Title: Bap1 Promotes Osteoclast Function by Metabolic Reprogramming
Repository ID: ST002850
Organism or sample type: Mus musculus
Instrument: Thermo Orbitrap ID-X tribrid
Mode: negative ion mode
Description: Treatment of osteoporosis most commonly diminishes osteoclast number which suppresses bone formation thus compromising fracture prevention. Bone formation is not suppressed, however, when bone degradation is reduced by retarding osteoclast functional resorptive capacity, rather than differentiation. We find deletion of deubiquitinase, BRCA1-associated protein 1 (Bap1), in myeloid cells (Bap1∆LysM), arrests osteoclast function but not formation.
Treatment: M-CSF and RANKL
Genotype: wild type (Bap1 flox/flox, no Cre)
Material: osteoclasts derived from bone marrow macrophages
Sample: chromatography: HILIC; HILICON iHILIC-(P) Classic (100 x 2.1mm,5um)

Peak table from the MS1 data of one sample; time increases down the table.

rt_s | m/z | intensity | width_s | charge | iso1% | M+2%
71 | 115.030 | 1.1e4 | 10 | - | - | -
71 | 144.057 | 9.2e3 | 8 | - | - | -
71 | 79.030 | 8.4e3 | 15 | - | - | -
71 | 156.057 | 8.3e3 | 10 | - | - | -
72 | 464.315 | 3.8e4 | 8 | - | - | -
72 | 105.046 | 3.0e4 | 8 | - | - | -
72 | 389.183 | 2.9e4 | 8 | - | - | -
72 | 373.209 | 2.8e4 | 13 | - | - | -
72 | 131.035 | 2.6e4 | 8 | - | - | -
72 | 171.023 | 2.6e4 | 8 | - | - | -
72 | 395.230 | 2.3e4 | 7 | - | - | -
72 | 369.214 | 2.3e4 | 12 | - | - | -
72 | 118.041 | 2.1e4 | 15 | - | - | -
72 | 153.981 | 1.9e4 | 8 | - | - | -
72 | 215.104 | 1.5e4 | 10 | - | - | -
72 | 130.041 | 1.5e4 | 15 | - | - | -
72 | 99.045 | 1.4e4 | 15 | - | - | -
72 | 161.082 | 1.4e4 | 15 | - | - | -
72 | 132.020 | 1.0e4 | 8 | - | - | -
72 | 261.125 | 8.8e3 | 7 | - | - | -
72 | 84.009 | 7.4e3 | 24 | - | - | -
74 | 498.263 | 3.8e4 | 7 | 1 | 27 | -
74 | 820.573 | 3.7e4 | 10 | - | - | -
74 | 106.041 | 3.2e4 | 8 | - | - | -
74 | 132.929 | 3.1e4 | 51 | - | - | -
74 | 151.040 | 2.9e4 | 8 | - | - | -
74 | 476.279 | 2.9e4 | 7 | - | - | -
74 | 842.559 | 2.6e4 | 10 | 1 | 53 | -
74 | 143.035 | 2.4e4 | 23 | - | - | -
74 | 82.030 | 2.1e4 | 13 | - | - | -
74 | 99.009 | 1.7e4 | 8 | - | - | -
74 | 167.046 | 1.7e4 | 8 | - | - | -
74 | 136.040 | 1.7e4 | 15 | - | - | -
74 | 177.023 | 1.7e4 | 7 | - | - | -
74 | 125.036 | 1.6e4 | 17 | - | - | -
74 | 764.564 | 1.4e4 | 8 | - | - | -
74 | 328.061 | 1.4e4 | 8 | - | - | -
74 | 176.083 | 1.4e4 | 5 | - | - | -
74 | 85.004 | 1.2e4 | 13 | - | - | -
74 | 793.547 | 1.2e4 | 10 | - | - | -
74 | 318.147 | 1.2e4 | 17 | - | - | -
74 | 139.007 | 1.2e4 | 10 | - | - | -
74 | 177.077 | 1.1e4 | 17 | - | - | -
74 | 866.559 | 1.0e4 | 13 | - | - | -
74 | 761.547 | 1.0e4 | 7 | - | - | -
74 | 142.041 | 9.5e3 | 13 | - | - | -
74 | 247.119 | 9.2e3 | 10 | - | - | -
74 | 450.299 | 9.0e3 | 7 | - | - | -
74 | 111.045 | 8.0e3 | 18 | - | - | -
74 | 298.141 | 7.5e3 | 10 | - | - | -
74 | 102.056 | 7.3e3 | 50 | - | - | -
74 | 150.067 | 6.4e3 | 8 | - | - | -
74 | 113.024 | 6.3e3 | 15 | - | - | -
76 | 238.083 | 3.6e4 | 7 | - | - | -
76 | 251.104 | 3.6e4 | 7 | - | - | -
76 | 632.321 | 3.4e4 | 8 | - | - | -
76 | 159.085 | 3.1e4 | 8 | - | - | -
76 | 68.014 | 2.9e4 | 12 | - | - | -
76 | 316.151 | 2.6e4 | 10 | - | - | -
76 | 108.020 | 2.5e4 | 7 | - | - | -
76 | 133.992 | 2.4e4 | 7 | - | - | -
76 | 249.055 | 2.1e4 | 7 | - | - | -
76 | 237.125 | 2.1e4 | 32 | - | - | -
76 | 445.213 | 1.6e4 | 8 | - | - | -
76 | 127.051 | 1.4e4 | 17 | - | - | -
76 | 763.563 | 1.4e4 | 12 | - | - | -
76 | 146.908 | 1.4e4 | 7 | - | - | -
76 | 438.236 | 1.3e4 | 13 | - | - | -
76 | 123.056 | 1.2e4 | 23 | - | - | -
76 | 173.045 | 1.1e4 | 8 | - | - | -
76 | 147.030 | 9.7e3 | 24 | - | - | -
76 | 90.010 | 9.5e3 | 19 | - | - | -
76 | 74.991 | 8.6e3 | 20 | - | - | -
76 | 127.040 | 8.6e3 | 27 | - | - | -
76 | 133.041 | 8.1e3 | 24 | - | - | -
76 | 152.046 | 6.9e3 | 13 | - | - | -
76 | 146.926 | 5.7e3 | 19 | - | - | -
77 | 144.045 | 3.6e4 | 8 | - | - | -
77 | 381.214 | 3.2e4 | 8 | - | - | -
77 | 120.057 | 2.7e4 | 12 | - | - | -
77 | 630.342 | 2.6e4 | 5 | - | - | -
77 | 229.145 | 2.5e4 | 7 | - | - | -
77 | 297.055 | 2.5e4 | 5 | - | - | -
77 | 380.183 | 2.2e4 | 7 | - | - | -
77 | 162.067 | 2.1e4 | 7 | - | - | -
77 | 348.156 | 2.1e4 | 8 | - | - | -
77 | 136.052 | 2.0e4 | 12 | - | - | -
77 | 628.326 | 1.9e4 | 7 | - | - | -
77 | 119.025 | 1.5e4 | 12 | - | - | -
77 | 456.247 | 1.3e4 | 15 | - | - | -
77 | 346.162 | 1.3e4 | 7 | - | - | -
77 | 450.263 | 1.2e4 | 8 | - | - | -
77 | 499.290 | 1.1e4 | 15 | - | - | -
77 | 112.040 | 1.0e4 | 15 | - | - | -
77 | 239.140 | 9.1e3 | 24 | - | - | -
77 | 68.996 | 7.2e3 | 17 | - | - | -
77 | 81.046 | 7.1e3 | 8 | - | - | -
77 | 108.045 | 6.9e3 | 15 | - | - | -
77 | 819.563 | 6.7e3 | 13 | - | - | -
77 | 141.021 | 4.9e3 | 15 | - | - | -
79 | 137.036 | 3.6e4 | 8 | - | - | -
79 | 97.041 | 3.2e4 | 14 | - | - | -
79 | 553.305 | 3.0e4 | 5 | 2 | 58 | -
79 | 158.046 | 2.9e4 | 7 | - | - | -
79 | 92.025 | 2.8e4 | 12 | - | - | -
79 | 400.220 | 2.7e4 | 15 | - | - | -
79 | 570.341 | 2.7e4 | 7 | - | - | -
79 | 540.331 | 2.3e4 | 7 | - | - | -
79 | 100.023 | 2.0e4 | 10 | - | - | -
79 | 437.268 | 1.8e4 | 7 | - | - | -
79 | 237.135 | 1.7e4 | 7 | - | - | -
79 | 292.131 | 1.5e4 | 12 | - | - | -
79 | 93.046 | 1.5e4 | 8 | - | - | -
79 | 93.001 | 1.5e4 | 39 | - | - | -
79 | 489.716 | 1.3e4 | 5 | - | - | -
79 | 245.097 | 1.3e4 | 8 | - | - | -
79 | 146.025 | 1.3e4 | 12 | - | - | -
79 | 203.013 | 1.2e4 | 7 | - | - | -
79 | 343.162 | 1.1e4 | 8 | - | - | -
79 | 161.045 | 1.0e4 | 17 | - | - | -
79 | 145.087 | 1.0e4 | 13 | - | - | -
79 | 122.036 | 9.8e3 | 12 | - | - | -
79 | 219.078 | 9.4e3 | 8 | - | - | -
79 | 144.030 | 7.1e3 | 15 | - | - | -
79 | 437.205 | 7.0e3 | 8 | - | - | -
79 | 122.025 | 5.9e3 | 19 | - | - | -
79 | 150.056 | 5.6e3 | 19 | - | - | -
79 | 269.140 | 4.5e3 | 8 | - | - | -
81 | 318.113 | 3.3e4 | 7 | - | - | -
81 | 554.309 | 3.1e4 | 8 | - | - | -
81 | 554.345 | 2.8e4 | 5 | - | - | -
81 | 568.362 | 2.3e4 | 8 | - | - | -
81 | 537.332 | 2.1e4 | 5 | - | - | -
81 | 314.172 | 2.1e4 | 14 | - | - | -
81 | 95.952 | 1.7e4 | 8 | - | - | -
81 | 435.252 | 1.6e4 | 7 | - | - | -
81 | 371.193 | 1.6e4 | 14 | - | - | -
81 | 581.252 | 1.5e4 | 7 | - | - | -
81 | 100.040 | 1.5e4 | 17 | - | - | -
81 | 162.023 | 1.5e4 | 7 | - | - | -
81 | 411.225 | 1.2e4 | 7 | - | - | -
81 | 122.976 | 1.2e4 | 20 | - | - | -
81 | 426.236 | 1.1e4 | 12 | - | - | -
81 | 726.379 | 1.1e4 | 7 | - | - | -
81 | 302.118 | 1.0e4 | 7 | - | - | -
81 | 238.109 | 9.4e3 | 20 | - | - | -
81 | 248.973 | 9.1e3 | 14 | - | - | -
81 | 322.141 | 8.1e3 | 10 | - | - | -
81 | 151.051 | 7.4e3 | 24 | - | - | -
82 | 163.022 | 2.7e4 | 7 | - | - | -
82 | 542.347 | 1.8e4 | 7 | - | - | -
82 | 193.108 | 1.8e4 | 8 | - | - | -
82 | 272.125 | 1.7e4 | 17 | - | - | -
82 | 318.167 | 1.5e4 | 10 | - | - | -
82 | 114.020 | 1.5e4 | 17 | - | - | -
82 | 164.018 | 1.4e4 | 8 | - | - | -
82 | 164.015 | 1.3e4 | 7 | - | - | -
82 | 124.007 | 1.3e4 | 13 | - | - | -
82 | 182.013 | 1.2e4 | 10 | - | - | -
82 | 175.018 | 1.2e4 | 7 | - | - | -
82 | 163.025 | 9.9e3 | 12 | - | - | -
82 | 392.183 | 5.3e3 | 12 | - | - | -
84 | 80.965 | 3.6e4 | 12 | - | - | -
84 | 87.009 | 3.2e4 | 29 | - | - | -
84 | 100.004 | 2.8e4 | 7 | - | - | -
84 | 528.294 | 2.0e4 | 7 | - | - | -
84 | 174.023 | 1.9e4 | 12 | - | - | -
84 | 82.954 | 1.9e4 | 7 | - | - | -
84 | 433.173 | 1.7e4 | 7 | - | - | -
84 | 375.167 | 1.4e4 | 7 | - | - | -
84 | 360.312 | 9.9e3 | 7 | - | - | -
84 | 94.030 | 8.5e3 | 20 | - | - | -
84 | 92.022 | 7.3e3 | 19 | - | - | -
84 | 156.067 | 6.1e3 | 12 | - | - | -
84 | 79.957 | 5.9e3 | 14 | - | - | -
86 | 500.279 | 3.7e4 | 7 | - | - | -
86 | 173.093 | 3.5e4 | 10 | - | - | -
86 | 515.285 | 3.4e4 | 7 | - | - | -
86 | 73.029 | 3.0e4 | 5 | - | - | -
86 | 423.200 | 2.1e4 | 7 | - | - | -
86 | 497.273 | 2.0e4 | 8 | - | - | -
86 | 498.201 | 1.8e4 | 10 | - | - | -
86 | 164.072 | 1.8e4 | 8 | - | - | -
86 | 389.204 | 1.7e4 | 8 | - | - | -
86 | 146.046 | 1.5e4 | 14 | - | - | -
86 | 407.194 | 1.5e4 | 12 | - | - | -
86 | 204.067 | 1.3e4 | 10 | - | - | -
86 | 111.009 | 1.0e4 | 7 | - | - | -
86 | 316.285 | 9.6e3 | 8 | - | - | -
86 | 493.209 | 9.0e3 | 7 | - | - | -
86 | 302.136 | 8.9e3 | 8 | - | - | -
86 | 289.103 | 8.8e3 | 7 | - | - | -
86 | 549.306 | 7.9e3 | 7 | - | - | -
86 | 308.125 | 7.3e3 | 8 | - | - | -
86 | 501.269 | 7.1e3 | 12 | - | - | -
86 | 748.532 | 6.6e3 | 19 | - | - | -
86 | 398.205 | 5.0e3 | 28 | - | - | -
86 | 509.274 | 3.9e3 | 14 | - | - | -
86 | 125.024 | 3.3e3 | 12 | - | - | -
87 | 134.008 | 3.9e4 | 5 | - | - | -
87 | 86.025 | 3.8e4 | 14 | - | - | -
87 | 133.016 | 3.8e4 | 5 | - | - | -
87 | 142.051 | 3.3e4 | 7 | - | - | -
87 | 304.097 | 3.2e4 | 5 | - | - | -
87 | 442.231 | 2.7e4 | 7 | - | - | -
87 | 272.260 | 2.7e4 | 5 | - | - | -
87 | 430.231 | 2.6e4 | 10 | - | - | -
87 | 452.251 | 2.4e4 | 7 | - | - | -
87 | 241.073 | 2.3e4 | 7 | - | - | -
87 | 155.046 | 1.7e4 | 8 | - | - | -
87 | 217.083 | 1.6e4 | 5 | - | - | -
87 | 341.183 | 1.5e4 | 12 | - | - | -
87 | 114.056 | 1.3e4 | 42 | - | - | -
87 | 475.291 | 1.3e4 | 7 | - | - | -
87 | 472.242 | 1.2e4 | 7 | - | - | -
87 | 172.098 | 1.2e4 | 7 | - | - | -
87 | 401.204 | 1.2e4 | 7 | - | - | -
87 | 372.214 | 1.0e4 | 10 | - | - | -
87 | 267.146 | 8.9e3 | 5 | - | - | -
87 | 375.189 | 8.9e3 | 7 | - | - | -
87 | 213.125 | 8.8e3 | 7 | - | - | -
87 | 419.196 | 8.5e3 | 17 | - | - | -
87 | 513.269 | 6.7e3 | 14 | - | - | -
87 | 96.985 | 6.2e3 | 25 | - | - | -
87 | 133.051 | 5.8e3 | 8 | - | - | -
87 | 175.061 | 5.6e3 | 8 | - | - | -
87 | 821.567 | 5.6e3 | 14 | - | - | -
87 | 125.899 | 4.7e3 | 17 | - | - | -
87 | 144.975 | 4.1e3 | 61 | - | - | -
87 | 270.813 | 3.6e3 | 17 | - | - | -
89 | 385.209 | 2.9e4 | 7 | - | - | -
89 | 88.040 | 2.9e4 | 62 | - | - | -
89 | 215.129 | 2.5e4 | 5 | - | - | -
89 | 148.007 | 2.4e4 | 5 | - | - | -
89 | 315.167 | 2.1e4 | 7 | - | - | -
89 | 304.151 | 2.1e4 | 5 | - | - | -
89 | 231.099 | 2.0e4 | 8 | - | - | -
89 | 166.015 | 2.0e4 | 10 | - | - | -
89 | 147.023 | 1.9e4 | 5 | - | - | -
89 | 345.178 | 1.9e4 | 8 | - | - | -
89 | 189.034 | 1.8e4 | 7 | - | - | -
89 | 115.015 | 1.8e4 | 9 | - | - | -
89 | 106.981 | 1.7e4 | 12 | - | - | -
89 | 480.211 | 1.6e4 | 5 | - | - | -
89 | 255.633 | 1.6e4 | 7 | - | - | -
89 | 166.022 | 1.5e4 | 5 | - | - | -
89 | 395.205 | 1.3e4 | 5 | - | - | -
89 | 120.012 | 1.3e4 | 5 | - | - | -
89 | 71.014 | 1.1e4 | 20 | - | - | -
89 | 412.220 | 1.1e4 | 17 | - | - | -
89 | 149.002 | 1.1e4 | 10 | - | - | -
89 | 187.072 | 1.1e4 | 12 | - | - | -
89 | 868.575 | 9.9e3 | 12 | - | - | -
89 | 219.087 | 9.8e3 | 24 | - | - | -
89 | 176.013 | 9.1e3 | 7 | - | - | -
89 | 351.102 | 8.5e3 | 5 | - | - | -
89 | 415.183 | 7.4e3 | 7 | - | - | -
89 | 338.184 | 7.4e3 | 12 | - | - | -
89 | 499.251 | 7.0e3 | 7 | - | - | -
89 | 820.562 | 6.5e3 | 17 | - | - | -
89 | 828.383 | 6.3e3 | 9 | - | - | -
89 | 766.530 | 6.1e3 | 14 | - | - | -
89 | 416.215 | 5.9e3 | 7 | - | - | -
91 | 229.135 | 3.7e4 | 7 | - | - | -
91 | 476.215 | 1.4e4 | 7 | - | - | -
91 | 172.958 | 8.5e3 | 105 | - | - | -
91 | 247.051 | 7.5e3 | 9 | - | - | -
92 | 166.051 | 3.5e4 | 5 | - | - | -
92 | 100.986 | 6.5e3 | 68 | - | - | -
92 | 125.900 | 4.8e3 | 10 | - | - | -
92 | 133.087 | 4.6e3 | 7 | - | - | -
92 | 167.058 | 4.3e3 | 125 | - | - | -
92 | 185.118 | 3.0e3 | 10 | - | - | -
94 | 121.041 | 2.7e4 | 53 | - | - | -
94 | 204.026 | 8.5e3 | 10 | - | - | -
94 | 722.516 | 5.8e3 | 12 | - | - | -
94 | 818.547 | 3.9e3 | 7 | - | - | -
94 | 869.572 | 3.3e3 | 7 | - | - | -
94 | 356.104 | 3.3e3 | 16 | - | - | -
96 | 281.099 | 1.5e4 | 17 | - | - | -
96 | 215.837 | 4.9e3 | 7 | - | - | -
96 | 296.082 | 4.8e3 | 17 | - | - | -
96 | 89.017 | 2.8e3 | 12 | - | - | -
98 | 146.966 | 5.1e3 | 9 | - | - | -
98 | 92.034 | 4.1e3 | 14 | - | - | -
98 | 604.284 | 4.1e3 | 14 | - | - | -
98 | 748.522 | 3.5e3 | 19 | - | - | -
98 | 449.201 | 3.5e3 | 9 | - | - | -
98 | 339.088 | 2.7e3 | 12 | - | - | -
98 | 339.927 | 2.7e3 | 10 | - | - | -
98 | 77.970 | 2.2e3 | 19 | - | - | -
98 | 165.067 | 1.5e3 | 9 | - | - | -
99 | 89.019 | 4.9e3 | 10 | - | - | -
99 | 451.205 | 3.2e3 | 10 | - | - | -
99 | 89.050 | 2.3e3 | 9 | - | - | -
99 | 89.043 | 2.2e3 | 10 | - | - | -
99 | 89.015 | 2.1e3 | 12 | - | - | -
99 | 136.077 | 1.9e3 | 16 | - | - | -
99 | 273.076 | 1.6e3 | 7 | - | - | -
99 | 88.999 | 1.6e3 | 9 | - | - | -
101 | 112.052 | 3.2e4 | 35 | 1 | 6 | -
101 | 160.061 | 2.8e4 | 16 | 1 | 11 | -
101 | 196.028 | 2.1e4 | 21 | - | - | -
101 | 235.954 | 4.2e3 | 14 | - | - | -
101 | 198.954 | 3.8e3 | 21 | - | - | -
101 | 468.174 | 3.7e3 | 10 | - | - | -
101 | 123.020 | 2.1e3 | 14 | - | - | -
103 | 125.036 | 1.8e4 | 14 | 1 | 6 | -
103 | 241.083 | 1.6e4 | 10 | 1 | 9 | -
103 | 186.045 | 1.4e4 | 16 | - | - | -
103 | 206.024 | 8.5e3 | 19 | - | - | -
103 | 304.079 | 7.7e3 | 9 | - | - | -
103 | 473.264 | 6.1e3 | 10 | 1 | 36 | -
103 | 237.099 | 5.3e3 | 10 | - | - | -
103 | 89.028 | 5.3e3 | 16 | - | - | -
103 | 89.030 | 5.3e3 | 12 | - | - | -
103 | 107.036 | 3.5e3 | 24 | - | - | -
103 | 359.139 | 2.8e3 | 12 | - | - | -
103 | 160.949 | 2.1e3 | 14 | - | - | -
103 | 122.044 | 1.8e3 | 12 | - | - | -
103 | 187.061 | 1.7e3 | 10 | - | - | -
105 | 173.093 | 2.2e4 | 12 | - | - | -
105 | 178.018 | 1.1e4 | 14 | - | - | -
105 | 89.027 | 9.7e3 | 24 | - | - | -
105 | 89.028 | 6.5e3 | 16 | - | - | -
105 | 480.212 | 6.3e3 | 10 | - | - | -
105 | 89.029 | 4.6e3 | 14 | - | - | -
105 | 276.932 | 4.0e3 | 10 | - | - | -
105 | 194.906 | 3.9e3 | 9 | - | - | -
105 | 188.045 | 3.8e3 | 10 | - | - | -
105 | 258.921 | 3.1e3 | 14 | - | - | -
105 | 257.140 | 2.5e3 | 10 | - | - | -
105 | 89.032 | 2.5e3 | 14 | - | - | -
105 | 113.989 | 1.7e3 | 9 | - | - | -
106 | 385.210 | 2.0e4 | 12 | - | - | -
106 | 87.009 | 1.8e4 | 7 | - | - | -
106 | 89.027 | 1.6e4 | 23 | 1 | 12 | -
106 | 181.051 | 1.4e4 | 19 | - | - | -
106 | 203.104 | 1.3e4 | 10 | - | - | -
106 | 327.167 | 7.3e3 | 10 | - | - | -
106 | 828.384 | 5.3e3 | 5 | - | - | -
106 | 173.057 | 4.9e3 | 12 | - | - | -
106 | 196.073 | 3.7e3 | 14 | - | - | -
106 | 206.049 | 3.6e3 | 14 | - | - | -
106 | 288.120 | 3.5e3 | 28 | - | - | -
106 | 199.072 | 3.5e3 | 16 | - | - | -
106 | 163.040 | 2.8e3 | 7 | - | - | -
106 | 275.144 | 2.6e3 | 12 | - | - | -
106 | 358.198 | 1.8e3 | 10 | - | - | -
106 | 154.051 | 1.7e3 | 10 | - | - | -
108 | 228.127 | 3.7e4 | 31 | - | - | -
108 | 103.040 | 3.2e4 | 12 | - | - | -
108 | 116.035 | 2.5e4 | 28 | - | - | -
108 | 229.135 | 1.8e4 | 33 | 1 | 12 | -
108 | 476.215 | 1.6e4 | 17 | - | - | -
108 | 101.024 | 1.3e4 | 123 | - | - | -
108 | 353.084 | 1.1e4 | 12 | - | - | -
108 | 334.141 | 1.1e4 | 19 | - | - | -
108 | 504.110 | 6.5e3 | 28 | - | - | -
108 | 175.047 | 5.1e3 | 7 | - | - | -
108 | 150.023 | 3.2e3 | 10 | - | - | -
108 | 301.217 | 3.1e3 | 21 | - | - | -
108 | 163.061 | 3.1e3 | 40 | - | - | -
108 | 174.957 | 2.6e3 | 23 | - | - | -
108 | 164.035 | 2.6e3 | 21 | - | - | -
108 | 132.020 | 2.0e3 | 17 | - | - | -
110 | 435.189 | 5.1e3 | 21 | - | - | -
110 | 105.046 | 3.1e3 | 19 | - | - | -
110 | 183.025 | 2.1e3 | 10 | - | - | -
112 | 406.184 | 1.1e4 | 7 | - | - | -
112 | 152.016 | 1.0e4 | 16 | - | - | -
112 | 151.989 | 9.0e3 | 9 | - | - | -
112 | 363.090 | 3.9e3 | 28 | - | - | -
112 | 152.018 | 3.6e3 | 9 | - | - | -
112 | 159.077 | 3.4e3 | 21 | - | - | -
112 | 137.072 | 3.1e3 | 33 | - | - | -
112 | 107.980 | 1.5e3 | 12 | - | - | -
113 | 152.005 | 3.9e4 | 21 | 1 | 14 | 8
113 | 181.029 | 3.4e4 | 15 | - | - | -
113 | 386.206 | 2.3e4 | 9 | 1 | 23 | -
113 | 152.009 | 1.9e4 | 14 | - | - | -
113 | 476.218 | 1.8e4 | 10 | 1 | 32 | -
113 | 326.994 | 1.3e4 | 17 | - | - | -
113 | 334.142 | 9.8e3 | 9 | 1 | 33 | -
113 | 84.009 | 7.6e3 | 12 | - | - | -
113 | 273.125 | 3.8e3 | 24 | - | - | -
113 | 398.205 | 2.8e3 | 21 | - | - | -
113 | 157.062 | 2.7e3 | 26 | - | - | -
113 | 137.024 | 2.4e3 | 42 | - | - | -
113 | 559.256 | 2.3e3 | 22 | - | - | -
113 | 93.972 | 2.2e3 | 17 | - | - | -
113 | 344.183 | 1.7e3 | 31 | - | - | -
115 | 251.928 | 2.4e4 | 14 | - | - | -
115 | 208.062 | 1.3e4 | 21 | - | - | -
115 | 79.957 | 1.1e4 | 17 | - | - | -
115 | 184.073 | 8.7e3 | 21 | - | - | -
115 | 149.987 | 8.6e3 | 17 | - | - | -
115 | 660.304 | 8.5e3 | 12 | - | - | -
115 | 117.035 | 6.0e3 | 22 | - | - | -
115 | 191.025 | 6.0e3 | 10 | - | - | -
